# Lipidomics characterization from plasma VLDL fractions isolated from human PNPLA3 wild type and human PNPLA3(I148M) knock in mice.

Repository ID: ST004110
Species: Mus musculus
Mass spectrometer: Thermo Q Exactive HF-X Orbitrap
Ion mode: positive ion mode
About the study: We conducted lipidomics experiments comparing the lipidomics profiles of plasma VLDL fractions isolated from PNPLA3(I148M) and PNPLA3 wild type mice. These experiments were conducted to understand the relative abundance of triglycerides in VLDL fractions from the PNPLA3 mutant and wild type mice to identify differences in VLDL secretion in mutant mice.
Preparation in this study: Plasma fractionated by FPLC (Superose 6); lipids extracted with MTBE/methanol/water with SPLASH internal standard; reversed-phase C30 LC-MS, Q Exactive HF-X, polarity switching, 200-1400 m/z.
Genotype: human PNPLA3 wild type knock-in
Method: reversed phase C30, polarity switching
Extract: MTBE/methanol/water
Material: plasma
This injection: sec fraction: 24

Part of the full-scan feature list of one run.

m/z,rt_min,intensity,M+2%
707.6062,12.22,2.0e7,-
709.6127,12.22,2.9e6,-
745.6944,12.22,1.3e6,-
201.6438,12.22,1.2e6,-
828.5514,12.24,5.9e6,16
201.6377,12.24,1.4e6,-
755.5560,12.24,1.1e6,-
666.6590,12.25,4.0e6,5
706.5380,12.25,1.0e6,-
725.5561,12.25,9.3e5,-
668.6167,12.25,8.9e5,-
376.3952,12.27,7.7e6,5
832.5852,12.30,2.8e7,17
854.5671,12.30,1.1e6,23
760.6290,12.31,4.3e6,12
267.1062,12.33,6.3e6,-
521.5042,12.33,8.4e5,-
738.6473,12.34,1.5e8,11
211.1164,12.34,1.1e6,-
369.3514,12.36,1.2e7,4
737.6411,12.36,6.2e6,-
239.1113,12.36,5.8e6,-
225.0957,12.36,3.4e6,-
253.0905,12.37,6.0e6,8
764.5441,12.37,3.8e6,14
738.7096,12.37,8.0e5,-
759.5878,12.38,4.3e7,11
570.5473,12.38,3.1e7,8
742.5610,12.40,8.8e6,10
732.5541,12.40,6.6e6,10
569.5409,12.40,2.1e6,-
830.6250,12.40,1.4e6,24
729.5913,12.41,9.3e5,-
739.5992,12.41,7.6e5,-
610.1844,12.43,8.7e5,-
764.5218,12.47,5.3e6,15
343.1725,12.47,1.1e6,-
745.6565,12.56,1.4e6,-
782.5699,12.58,2.3e8,14
804.5515,12.58,9.4e6,-
783.6384,12.58,9.6e5,-
793.5607,12.58,8.5e5,-
790.5379,12.58,8.5e5,-
790.6865,12.58,7.5e5,-
782.4841,12.62,1.1e6,-
830.5667,12.65,9.0e5,-
808.5852,12.70,3.0e7,15
704.6338,12.70,1.4e6,-
820.5861,12.76,8.4e5,-
796.5256,12.78,8.3e5,-
780.5514,12.80,1.6e7,-
1148.8424,12.80,7.8e5,-
848.5391,12.80,7.3e5,-
758.5700,12.81,3.8e8,13
769.5607,12.81,1.8e6,-
705.5898,12.81,8.5e5,-
781.0533,12.83,1.2e6,-
789.6830,12.86,1.3e6,-
758.5049,12.87,1.3e6,-
784.5850,12.91,3.2e7,13
522.5973,12.91,6.6e6,7
751.5181,12.91,6.0e6,-
740.5226,12.91,1.5e6,12
834.6031,12.93,9.3e5,24
680.4805,12.95,7.3e6,12
707.4915,12.95,1.3e6,-
837.5907,12.95,1.1e6,24
787.5951,12.95,8.8e5,-
663.4539,12.96,9.9e6,12
747.5231,12.96,1.9e6,30
801.4949,12.96,7.7e5,-
723.5140,12.98,1.7e6,-
704.6351,12.98,1.3e6,-
726.4630,12.98,1.2e6,14
685.4358,12.99,3.7e6,13
766.5381,13.01,9.8e5,-
820.5863,13.08,1.6e6,14
327.2502,13.08,1.1e6,-
217.1046,13.08,8.6e5,-
716.5222,13.14,9.3e5,-
796.5841,13.17,1.1e6,19
753.7173,13.17,7.3e5,-
753.6779,13.18,1.4e6,-
764.6022,13.18,1.4e6,-
776.0978,13.18,7.3e5,-
774.5901,13.20,8.5e5,-
753.6139,13.21,3.1e8,12
775.5952,13.21,1.2e7,12
751.5991,13.21,8.4e5,-
752.6081,13.23,2.0e7,-
904.5911,13.23,6.2e6,17
627.5345,13.23,2.0e6,-
887.5653,13.23,1.4e6,-
909.5464,13.23,8.0e5,-
789.6830,13.24,1.4e6,17
792.5910,13.26,1.5e6,-
746.5700,13.26,1.5e6,13
784.5854,13.27,2.5e7,13
745.6574,13.27,1.1e6,-
818.6064,13.30,9.7e5,-
748.5282,13.32,1.7e6,14
725.6083,13.32,1.2e6,-
709.6129,13.32,7.2e5,-
810.5999,13.35,2.5e6,-
811.6049,13.39,1.2e6,-
766.5749,13.41,1.5e6,-
796.5855,13.49,3.0e6,15
337.1044,13.51,7.5e5,-
711.5668,13.52,4.9e6,10
684.2037,13.67,4.1e6,51
772.5856,13.74,3.8e6,14
768.5907,13.74,2.6e6,14
261.1096,13.74,1.1e6,-
794.6062,13.76,2.2e6,11
713.6559,13.84,1.5e6,-
735.6367,13.85,1.3e6,17
860.6170,13.91,7.2e5,24
834.6013,13.98,4.1e7,16
856.5833,14.00,9.2e5,17
744.5904,14.00,8.7e5,-
734.5698,14.03,1.3e7,11
731.6065,14.03,2.5e6,13
782.5673,14.13,4.4e6,-
760.5856,14.15,1.2e8,12
792.5540,14.26,1.4e6,14
837.6213,14.31,1.0e6,-
723.6016,14.35,9.3e6,13
789.6812,14.35,9.9e5,-
745.6563,14.35,9.0e5,-
810.6015,14.38,1.1e8,15
832.5830,14.38,3.8e6,-
202.6457,14.38,1.1e6,-
202.6517,14.40,8.1e5,-
983.8759,14.50,3.1e7,38
1005.8575,14.50,2.0e7,25
1071.9398,14.50,2.9e6,29
1021.8317,14.50,1.1e6,29
1068.9432,14.50,1.0e6,27
1000.9023,14.51,2.0e6,27
550.6288,14.53,8.8e6,8
1027.9131,14.53,1.9e6,29
1042.9278,14.53,1.1e6,-
227.0703,14.54,7.3e5,-
963.9071,14.56,6.4e6,26
786.6015,14.61,1.3e8,14
808.5832,14.61,4.1e6,-
768.5545,14.67,3.0e6,11
744.5545,14.91,1.0e6,-
758.2225,15.03,4.7e6,59
774.6015,15.04,1.0e6,-
812.6170,15.06,1.1e7,15
836.6170,15.06,8.3e5,-
776.5594,15.09,1.3e6,15
746.6061,15.25,1.4e6,-
824.6171,15.27,1.1e6,15
778.5753,15.37,1.3e6,17
800.6169,15.51,2.4e6,14
796.6221,15.52,7.6e5,-
785.6537,15.67,1.9e6,14
762.6013,15.79,2.3e6,12
759.6381,15.82,1.3e6,15
788.6170,15.85,1.4e7,15
811.6692,15.88,4.9e6,17
605.5840,15.94,1.7e6,-
610.5402,15.95,1.3e6,-
785.6536,16.16,1.6e6,13
832.2412,16.17,3.9e6,63
225.1710,16.25,4.3e6,-
814.6324,16.32,1.0e6,15
799.6694,16.39,1.4e6,16
906.2602,16.98,3.1e6,78
813.6851,17.00,2.4e7,14
835.6667,17.01,7.5e5,-
691.6116,17.12,3.0e6,12
686.6566,17.12,2.6e6,-
649.6608,17.12,9.4e5,-
757.6934,17.12,8.4e5,-
671.6417,17.12,7.9e5,-
669.6295,17.13,1.7e6,-
209.1761,17.22,1.4e6,-
787.6694,17.24,1.0e7,16
980.2789,17.62,2.6e6,86
961.8315,17.66,8.0e5,21
801.6850,17.82,2.7e6,16
967.8809,17.95,3.1e6,53
989.8627,17.95,3.1e6,27
947.9122,17.95,1.0e6,24
648.6293,18.00,8.0e5,-
1054.2978,18.15,2.2e6,94
815.7006,18.34,5.3e6,14
989.8627,18.47,5.9e6,23
967.8808,18.47,5.7e6,47
984.9064,18.47,9.7e5,29
947.9122,18.49,1.4e6,22
1128.3167,18.58,1.8e6,96
327.2504,18.74,2.3e6,-
355.2816,19.06,8.5e5,-
650.6448,19.10,1.2e6,-
940.7397,19.15,1.8e6,23
721.5856,19.16,8.1e5,-
